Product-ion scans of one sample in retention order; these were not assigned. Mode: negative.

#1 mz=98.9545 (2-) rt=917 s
109.9861 / 1
109.9751 / 1
102.8343 / 1
98.9550 / 100
93.7632 / 1
83.4281 / 1
81.9605 / 2
81.9521 / 11
78.0510 / 2
78.0432 / 2
78.0378 / 3
78.0304 / 4
78.0244 / 2
78.0200 / 5
78.0137 / 4
78.0042 / 2
76.8486 / 1
52.7257 / 1

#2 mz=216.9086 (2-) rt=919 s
216.9083 / 4
214.6491 / 3
121.9659 / 2
121.9460 / 6
121.9340 / 2
121.9239 / 10
121.9090 / 3
121.8980 / 6
110.5683 / 2
110.5592 / 3
96.9591 / 100
79.9561 / 3
78.0502 / 4
78.0459 / 2
78.0405 / 5
78.0296 / 5
78.0217 / 4
78.0084 / 2

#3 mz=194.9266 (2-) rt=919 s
194.9273 / 1
121.9431 / 2
121.9329 / 1
121.9222 / 3
121.9070 / 2
110.3435 / 1
96.9590 / 100
79.9562 / 2
78.0415 / 2
78.0309 / 2
78.0229 / 2

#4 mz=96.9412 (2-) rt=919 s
79.9563 / 100
78.9580 / 39
78.0390 / 4
78.0194 / 5

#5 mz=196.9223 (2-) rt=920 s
182.0923 / 10
121.9671 / 10
121.9496 / 31
121.9317 / 19
121.9211 / 30
121.9087 / 9
121.8980 / 22
110.1521 / 10
98.9627 / 19
98.9545 / 91
96.9591 / 100
78.0561 / 16
78.0472 / 19
78.0417 / 31
78.0327 / 19
78.0258 / 11
78.0212 / 34
78.0099 / 17

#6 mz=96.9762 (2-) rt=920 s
79.9563 / 100
78.9580 / 44
78.0475 / 4
78.0318 / 7
78.0213 / 4

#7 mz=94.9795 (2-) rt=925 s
110.4470 / 1
110.4383 / 1
94.9796 / 60
78.0523 / 2
78.0475 / 1
78.0417 / 5
78.0313 / 3
78.0258 / 2
78.0179 / 5
78.0052 / 2
76.9690 / 100
59.9663 / 1
54.1945 / 1

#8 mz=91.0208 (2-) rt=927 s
95.7562 / 2
95.7474 / 2
93.0003 / 100
91.0208 / 8
78.0543 / 4
78.0468 / 3
78.0422 / 12
78.0339 / 2
78.0294 / 9
78.0194 / 10
78.0100 / 4
78.0048 / 4
75.9610 / 7
74.9897 / 69
66.0976 / 2
59.9662 / 14
58.8152 / 2

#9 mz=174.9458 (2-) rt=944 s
182.2832 / 5
156.9259 / 48
121.9478 / 12
121.9252 / 17
121.9149 / 5
121.9074 / 4
121.8968 / 11
96.9588 / 5
94.9797 / 12
78.9580 / 100
78.0462 / 7
78.0399 / 8
78.0362 / 6
78.0336 / 4
78.0281 / 6
78.0189 / 11
78.0057 / 4
76.9689 / 17

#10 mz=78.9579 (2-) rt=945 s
87.2700 / 1
82.6382 / 1
78.9580 / 100

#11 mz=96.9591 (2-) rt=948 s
110.5041 / 1
96.9590 / 100
79.9563 / 12
78.9580 / 45
78.0551 / 1
78.0470 / 1
78.0417 / 2
78.0342 / 1
78.0288 / 1
78.0242 / 1
78.0179 / 1
78.0141 / 1

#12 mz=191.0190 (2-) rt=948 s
214.7795 / 6
191.0191 / 18
129.0183 / 8
121.9554 / 6
121.9461 / 18
121.9287 / 14
121.9176 / 10
121.9069 / 10
121.8962 / 8
121.8884 / 6
111.0077 / 100
87.0077 / 36
85.0283 / 16
78.0541 / 9
78.0459 / 7
78.0403 / 11
78.0313 / 14
78.0209 / 15

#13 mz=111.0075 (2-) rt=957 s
128.6661 / 27
128.6448 / 29
121.9658 / 40
121.9535 / 32
121.9424 / 81
121.9298 / 59
121.9184 / 91
121.9009 / 100
121.8813 / 22
121.8725 / 24
121.8132 / 25
111.0075 / 62
86.0160 / 21
78.0539 / 36
78.0425 / 100
78.0298 / 92
78.0206 / 87
78.0062 / 29

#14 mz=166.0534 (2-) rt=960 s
166.0536 / 100
128.6701 / 4
121.9636 / 7
121.9446 / 17
121.9249 / 13
121.9139 / 9
121.8999 / 21
121.8753 / 7
95.6254 / 5
79.9563 / 52
78.0632 / 4
78.0520 / 7
78.0427 / 13
78.0371 / 10
78.0268 / 8
78.0196 / 14
78.0141 / 8
78.0069 / 8

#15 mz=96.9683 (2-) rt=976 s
110.1416 / 1
110.1310 / 1
110.1224 / 1
96.9684 / 9
79.9564 / 6
78.9580 / 100
78.0529 / 2
78.0485 / 2
78.0394 / 5
78.0317 / 1
78.0271 / 4
78.0165 / 6
78.0064 / 2
78.0014 / 1

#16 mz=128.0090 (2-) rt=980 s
128.0089 / 34
121.9440 / 82
121.9334 / 34
121.9253 / 100
121.9146 / 25
121.9008 / 84
121.8915 / 25
121.8771 / 29
121.8517 / 21
110.3093 / 24
78.0533 / 40
78.0439 / 65
78.0378 / 62
78.0285 / 43
78.0218 / 51
78.0159 / 41
78.0090 / 31
78.0038 / 34

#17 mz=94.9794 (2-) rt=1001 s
94.9796 / 59
78.0511 / 2
78.0431 / 1
78.0377 / 2
78.0297 / 3
78.0189 / 3
78.0033 / 1
76.9690 / 100
59.9663 / 1

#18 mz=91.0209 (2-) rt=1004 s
109.9470 / 4
109.9380 / 4
93.0003 / 100
91.0208 / 12
78.0568 / 3
78.0522 / 4
78.0473 / 5
78.0394 / 13
78.0338 / 4
78.0263 / 4
78.0232 / 4
78.0193 / 4
78.0137 / 10
78.0026 / 5
77.9969 / 3
75.9612 / 9
74.9897 / 88
59.9663 / 18

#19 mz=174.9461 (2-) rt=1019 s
174.9465 / 7
156.9447 / 6
121.9618 / 6
121.9387 / 12
121.9157 / 13
121.8990 / 14
121.8888 / 5
121.8722 / 5
110.2212 / 5
78.9580 / 100
78.0526 / 6
78.0414 / 12
78.0360 / 5
78.0298 / 11
78.0244 / 4
78.0204 / 6
78.0152 / 10
78.0064 / 6

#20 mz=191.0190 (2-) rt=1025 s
214.7730 / 3
191.0198 / 17
129.0180 / 9
121.9467 / 9
121.9279 / 11
121.9032 / 9
121.8791 / 3
111.0077 / 100
87.0077 / 38
85.0285 / 21
78.0482 / 4
78.0422 / 8
78.0329 / 8
78.0276 / 3
78.0201 / 9
78.0155 / 4
78.0078 / 3
57.0334 / 5

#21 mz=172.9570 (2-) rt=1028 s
172.9574 / 17
154.9466 / 100
121.9649 / 4
121.9459 / 8
121.9350 / 2
121.9265 / 6
121.9153 / 5
121.9018 / 8
121.8772 / 3
121.8521 / 2
111.0076 / 6
110.2139 / 2
78.0507 / 3
78.0410 / 9
78.0307 / 6
78.0180 / 9
78.0054 / 4
76.9688 / 6

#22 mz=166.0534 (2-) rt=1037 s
166.0536 / 100
121.9494 / 7
121.9387 / 16
121.9339 / 7
121.9298 / 6
121.9257 / 11
121.9142 / 13
121.8965 / 19
121.8775 / 7
110.0527 / 6
79.9563 / 62
78.0506 / 8
78.0437 / 7
78.0382 / 15
78.0312 / 6
78.0260 / 7
78.0169 / 18
78.0066 / 6

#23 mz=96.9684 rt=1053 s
96.9685 / 12
79.9562 / 2
78.9580 / 100
78.0549 / 3
78.0502 / 2
78.0434 / 6
78.0378 / 2
78.0316 / 8
78.0224 / 3
78.0168 / 7
78.0127 / 2
78.0083 / 3
77.9896 / 2
74.9262 / 1

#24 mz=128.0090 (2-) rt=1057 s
128.0091 / 50
121.9695 / 17
121.9606 / 22
121.9465 / 55
121.9209 / 100
121.9020 / 53
110.0331 / 19
97.7528 / 12
97.6035 / 14
91.4907 / 13
78.0513 / 30
78.0468 / 15
78.0387 / 49
78.0316 / 37
78.0260 / 26
78.0213 / 29
78.0159 / 47
78.0061 / 23

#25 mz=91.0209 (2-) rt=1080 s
93.7625 / 2
93.0003 / 100
91.0208 / 7
78.0535 / 4
78.0488 / 2
78.0384 / 7
78.0338 / 3
78.0285 / 10
78.0237 / 3
78.0210 / 3
78.0157 / 8
78.0039 / 2
75.9610 / 7
74.9897 / 70
59.9662 / 13
54.1929 / 2
50.5914 / 2
50.3251 / 2

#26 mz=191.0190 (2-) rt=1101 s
214.7670 / 7
191.0186 / 19
129.0181 / 10
128.4760 / 7
121.9405 / 16
121.9307 / 9
121.9189 / 24
121.9031 / 18
121.8767 / 7
111.0077 / 100
87.0078 / 34
85.0284 / 24
78.0521 / 10
78.0414 / 23
78.0300 / 22
78.0216 / 8
78.0161 / 11
78.0078 / 9

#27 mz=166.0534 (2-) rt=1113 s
166.0536 / 100
122.0088 / 4
121.9668 / 5
121.9483 / 6
121.9375 / 12
121.9195 / 23
121.9040 / 7
121.8933 / 11
121.8780 / 5
110.1558 / 5
95.4874 / 4
79.9563 / 60
78.0496 / 7
78.0400 / 17
78.0295 / 13
78.0216 / 5
78.0174 / 17
78.0044 / 6

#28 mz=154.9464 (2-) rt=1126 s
172.9574 / 10
154.9466 / 100
121.9663 / 2
121.9510 / 3
121.9406 / 8
121.9252 / 7
121.9149 / 4
121.9044 / 4
121.8938 / 4
121.8737 / 3
78.0550 / 3
78.0501 / 3
78.0422 / 7
78.0338 / 5
78.0287 / 6
78.0226 / 3
78.0183 / 8
78.0073 / 3

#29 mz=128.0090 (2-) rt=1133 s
128.0093 / 85
121.9677 / 32
121.9495 / 54
121.9394 / 32
121.9316 / 56
121.9188 / 100
121.9058 / 42
121.8949 / 46
121.8806 / 24
110.1147 / 24
78.0534 / 36
78.0445 / 53
78.0391 / 37
78.0349 / 40
78.0287 / 70
78.0220 / 37
78.0165 / 46
78.0054 / 25

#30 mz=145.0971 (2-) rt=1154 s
145.0974 / 100
128.2634 / 8
121.9517 / 13
121.9410 / 29
121.9294 / 11
121.9192 / 34
121.9028 / 28
121.8865 / 8
121.8759 / 13
109.9669 / 14
78.0516 / 14
78.0400 / 32
78.0336 / 14
78.0288 / 23
78.0203 / 27
78.0153 / 9
78.0124 / 11
78.0067 / 13

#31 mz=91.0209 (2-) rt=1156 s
93.7612 / 2
93.0003 / 100
91.0211 / 9
78.0548 / 5
78.0446 / 11
78.0385 / 4
78.0340 / 7
78.0257 / 4
78.0205 / 10
78.0133 / 2
78.0083 / 3
75.9611 / 5
74.9897 / 77
59.9661 / 11

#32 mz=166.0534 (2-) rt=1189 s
166.0536 / 100
121.9670 / 5
121.9532 / 5
121.9438 / 16
121.9291 / 6
121.9206 / 19
121.9006 / 13
110.2642 / 6
110.2557 / 4
79.9563 / 48
78.0535 / 6
78.0462 / 5
78.0415 / 13
78.0338 / 5
78.0291 / 13
78.0193 / 11
78.0105 / 6
78.0048 / 5

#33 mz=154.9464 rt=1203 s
154.9466 / 100
121.9652 / 2
121.9420 / 8
121.9343 / 2
121.9211 / 10
121.9116 / 2
121.9051 / 2
121.8943 / 5
121.8782 / 3
78.0525 / 3
78.0460 / 2
78.0417 / 7
78.0306 / 7
78.0248 / 2
78.0222 / 2
78.0163 / 5
78.0081 / 3
78.0036 / 2

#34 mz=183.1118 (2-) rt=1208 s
183.1117 / 11
138.0926 / 100
128.6235 / 4
121.9621 / 5
121.9414 / 14
121.9201 / 21
121.9044 / 13
121.8933 / 6
121.8779 / 5
110.2858 / 4
110.2764 / 6
78.0512 / 8
78.0456 / 6
78.0404 / 16
78.0295 / 14
78.0216 / 11
78.0160 / 5
78.0078 / 6

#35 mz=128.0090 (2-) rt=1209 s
128.0092 / 73
121.9471 / 69
121.9314 / 46
121.9222 / 100
121.9033 / 54
121.8922 / 25
110.2000 / 22
110.1911 / 16
95.5199 / 23
78.0542 / 26
78.0467 / 20
78.0412 / 79
78.0342 / 35
78.0295 / 57
78.0196 / 66
78.0097 / 29
78.0044 / 30
77.9941 / 18

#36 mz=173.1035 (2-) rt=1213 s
173.1045 / 7
131.0816 / 100
121.9658 / 7
121.9506 / 6
121.9394 / 18
121.9238 / 22
121.9132 / 9
121.9024 / 16
121.8917 / 8
121.8709 / 5
110.2222 / 5
110.2131 / 6
78.0532 / 7
78.0405 / 22
78.0317 / 8
78.0260 / 11
78.0150 / 12
78.0043 / 8

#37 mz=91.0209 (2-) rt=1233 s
95.4953 / 2
93.0003 / 100
91.0209 / 10
80.3623 / 1
78.0526 / 5
78.0406 / 10
78.0352 / 3
78.0334 / 2
78.0284 / 7
78.0192 / 6
78.0094 / 2
78.0051 / 4
77.9947 / 2
76.9692 / 2
75.9612 / 6
74.9898 / 70
62.4284 / 2
59.9663 / 14

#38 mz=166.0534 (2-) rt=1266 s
166.0536 / 100
121.9557 / 6
121.9379 / 16
121.9278 / 10
121.9207 / 11
121.9102 / 7
121.8981 / 13
121.8867 / 7
121.8749 / 5
110.1004 / 6
79.9563 / 55
78.0465 / 5
78.0374 / 14
78.0323 / 5
78.0282 / 7
78.0167 / 12
78.0112 / 5
78.0050 / 6

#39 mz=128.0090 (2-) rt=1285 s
128.0094 / 63
121.9702 / 21
121.9526 / 28
121.9429 / 60
121.9351 / 26
121.9248 / 100
121.9017 / 77
121.8790 / 19
110.2691 / 20
110.2606 / 20
110.2528 / 16
93.7586 / 14
78.0521 / 29
78.0424 / 63
78.0341 / 51
78.0281 / 44
78.0222 / 46
78.0017 / 14

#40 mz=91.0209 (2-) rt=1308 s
95.5304 / 2
93.7653 / 3
93.0003 / 100
91.0211 / 9
78.0523 / 4
78.0445 / 4
78.0391 / 5
78.0316 / 8
78.0263 / 3
78.0210 / 8
78.0103 / 3
78.0061 / 2
75.9610 / 7
74.9897 / 71
60.6391 / 2
59.9662 / 15
54.1944 / 2
52.9914 / 2

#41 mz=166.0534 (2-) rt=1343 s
166.0536 / 100
128.4866 / 4
121.9663 / 5
121.9476 / 11
121.9353 / 7
121.9263 / 11
121.9155 / 6
121.8996 / 15
121.8895 / 4
79.9563 / 50
78.0542 / 5
78.0484 / 4
78.0438 / 5
78.0383 / 11
78.0279 / 6
78.0201 / 13
78.0147 / 5
78.0067 / 6

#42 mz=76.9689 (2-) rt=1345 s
94.9796 / 46
93.9712 / 1
87.2619 / 1
85.6434 / 1
79.2508 / 1
76.9690 / 100
59.9663 / 4
58.2837 / 1
56.5702 / 1
54.1808 / 1

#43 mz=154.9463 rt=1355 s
154.9466 / 100
121.9443 / 7
121.9251 / 7
121.9144 / 2
121.8990 / 7
121.8761 / 2
94.9602 / 1
78.0739 / 1
78.0527 / 3
78.0426 / 7
78.0324 / 3
78.0269 / 3
78.0196 / 6
78.0142 / 2
78.0069 / 2
77.9940 / 1
76.9689 / 3

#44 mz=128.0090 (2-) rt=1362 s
128.0090 / 100
121.9615 / 24
121.9419 / 95
121.9231 / 84
121.9121 / 31
121.8975 / 86
110.0719 / 23
110.0628 / 19
110.0547 / 23
78.0522 / 43
78.0425 / 58
78.0371 / 44
78.0321 / 28
78.0268 / 70
78.0199 / 37
78.0143 / 48
78.0073 / 22
77.9946 / 24

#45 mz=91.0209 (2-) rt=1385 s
95.5537 / 2
95.4763 / 2
93.0003 / 100
91.0211 / 10
83.5581 / 2
78.0546 / 4
78.0415 / 8
78.0346 / 6
78.0289 / 4
78.0238 / 3
78.0185 / 6
78.0087 / 5
77.9872 / 2
75.9611 / 6
74.9897 / 78
59.9662 / 16
53.5284 / 1

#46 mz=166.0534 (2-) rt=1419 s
166.0535 / 100
128.5348 / 4
121.9693 / 5
121.9494 / 14
121.9365 / 6
121.9283 / 19
121.9111 / 4
121.9017 / 17
110.2014 / 5
79.9563 / 61
78.0541 / 7
78.0488 / 6
78.0434 / 15
78.0377 / 5
78.0334 / 13
78.0247 / 4
78.0197 / 16
78.0068 / 4

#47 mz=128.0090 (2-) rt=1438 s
128.0095 / 45
121.9512 / 64
121.9347 / 26
121.9242 / 100
121.9043 / 77
121.8819 / 24
110.1758 / 23
110.1661 / 22
110.1584 / 16
95.4995 / 21
78.0574 / 21
78.0493 / 16
78.0446 / 71
78.0365 / 28
78.0305 / 53
78.0198 / 61
78.0094 / 34
77.9981 / 22

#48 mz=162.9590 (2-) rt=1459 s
166.9569 / 50
128.2044 / 29
122.9666 / 99
121.9490 / 66
121.9353 / 20
121.9255 / 100
121.9074 / 55
121.8786 / 17
109.9178 / 27
95.2775 / 23
78.0555 / 26
78.0488 / 22
78.0446 / 66
78.0366 / 23
78.0315 / 55
78.0216 / 64
78.0125 / 20
56.9947 / 88

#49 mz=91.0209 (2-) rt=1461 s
109.9654 / 2
109.9535 / 2
109.9455 / 2
95.2948 / 1
95.2862 / 1
93.0003 / 100
91.0209 / 9
81.2796 / 2
78.0540 / 3
78.0428 / 8
78.0319 / 7
78.0240 / 4
78.0104 / 4
75.9609 / 7
74.9897 / 73
67.3867 / 2
65.5898 / 2
59.9662 / 13

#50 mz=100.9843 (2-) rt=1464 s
110.1879 / 39
110.1798 / 26
78.5354 / 17
78.0546 / 44
78.0450 / 92
78.0396 / 32
78.0348 / 78
78.0295 / 43
78.0219 / 100
78.0173 / 27
78.0100 / 43
71.0371 / 19
67.2501 / 19
65.8730 / 18
60.9920 / 30
56.9946 / 69
56.0857 / 16

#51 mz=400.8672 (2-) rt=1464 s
400.8685 / 100
312.9146 / 21
294.9039 / 55
210.8865 / 28
188.9390 / 33
121.9664 / 10
121.9491 / 23
121.9392 / 12
121.9307 / 10
121.9200 / 21
121.9084 / 18
121.8974 / 11
78.0513 / 11
78.0429 / 23
78.0339 / 23
78.0219 / 25
59.9840 / 9
56.9946 / 23

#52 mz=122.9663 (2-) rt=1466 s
139.1944 / 16
110.3132 / 43
78.0920 / 14
78.0757 / 17
78.0528 / 55
78.0418 / 100
78.0363 / 15
78.0309 / 78
78.0262 / 21
78.0173 / 50
78.0091 / 32
78.0041 / 21
77.9958 / 30
62.6646 / 13
59.9842 / 66
57.6259 / 14
56.9947 / 67
53.1707 / 15

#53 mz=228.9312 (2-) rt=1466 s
228.9311 / 7
214.4596 / 3
206.9498 / 22
188.9389 / 100
162.9593 / 5
121.9675 / 3
121.9538 / 3
121.9443 / 8
121.9202 / 8
121.9010 / 7
78.0487 / 4
78.0446 / 3
78.0369 / 5
78.0325 / 4
78.0175 / 7
78.0086 / 4
59.9844 / 7
56.9947 / 13

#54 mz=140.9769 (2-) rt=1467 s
121.9932 / 20
121.9675 / 23
121.9550 / 34
121.9440 / 73
121.9321 / 56
121.9207 / 80
121.9032 / 100
109.9844 / 21
109.9770 / 35
93.7547 / 21
86.0190 / 18
78.0560 / 38
78.0441 / 92
78.0327 / 100
78.0239 / 59
78.0184 / 33
78.0096 / 37
73.4046 / 18

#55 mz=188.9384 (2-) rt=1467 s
206.9500 / 14
188.9389 / 100
128.0542 / 15
128.0447 / 15
121.9726 / 16
121.9497 / 44
121.9245 / 66
121.9068 / 34
121.8960 / 19
121.8779 / 15
109.7812 / 19
78.0534 / 21
78.0407 / 35
78.0340 / 24
78.0189 / 44
78.0091 / 17
59.9844 / 30
56.9949 / 29

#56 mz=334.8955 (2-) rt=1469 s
334.8965 / 92
312.9143 / 24
294.9039 / 100
212.6904 / 10
206.9486 / 8
188.9391 / 28
121.9461 / 18
121.9300 / 8
121.9188 / 14
121.8984 / 14
110.6347 / 6
110.6260 / 7
78.0527 / 6
78.0452 / 12
78.0316 / 14
78.0212 / 15
59.9842 / 9
56.9947 / 31

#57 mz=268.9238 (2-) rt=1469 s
272.9212 / 4
268.9254 / 7
228.9316 / 100
212.2344 / 4
206.9494 / 15
188.9388 / 66
121.9485 / 6
121.9293 / 3
121.9185 / 5
121.9058 / 6
121.8948 / 3
110.3763 / 3
78.0450 / 4
78.0394 / 6
78.0298 / 6
78.0175 / 5
59.9843 / 8
56.9947 / 25

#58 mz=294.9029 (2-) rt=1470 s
312.9144 / 11
294.9036 / 51
206.9499 / 18
188.9388 / 100
162.9591 / 5
121.9437 / 11
121.9316 / 5
121.9214 / 15
121.9048 / 11
110.1953 / 5
78.0546 / 4
78.0427 / 12
78.0365 / 6
78.0318 / 11
78.0230 / 5
78.0177 / 5
59.9842 / 16
56.9947 / 21

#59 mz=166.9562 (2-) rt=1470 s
121.9655 / 33
121.9524 / 37
121.9417 / 89
121.9358 / 62
121.9285 / 67
121.9170 / 74
121.8991 / 100
110.1123 / 43
110.1044 / 38
78.0491 / 62
78.0445 / 67
78.0390 / 32
78.0366 / 48
78.0322 / 70
78.0265 / 40
78.0223 / 41
78.0167 / 73
78.0078 / 57

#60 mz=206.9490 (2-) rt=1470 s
221.8954 / 21
214.2287 / 31
214.2077 / 20
188.9394 / 32
128.1712 / 33
121.9470 / 99
121.9321 / 60
121.9206 / 98
121.9103 / 25
121.8999 / 89
109.8870 / 46
95.2553 / 23
78.0573 / 23
78.0530 / 36
78.0450 / 78
78.0368 / 41
78.0313 / 91
78.0206 / 100

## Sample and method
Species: Mus musculus
Mass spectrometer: Thermo Q Exactive HF hybrid Orbitrap
Treatment: DRP-104 (sirpiglenastat, DON pro-drug)
Material: cultured cells
Sample: chromatography: HILIC; SeQuant ZIC- pHILIC (150 x 2.1mm, 5um)
Dataset: Targeting Pancreatic Cancer Metabolic Dependencies through Glutamine Antagonism.
Accession: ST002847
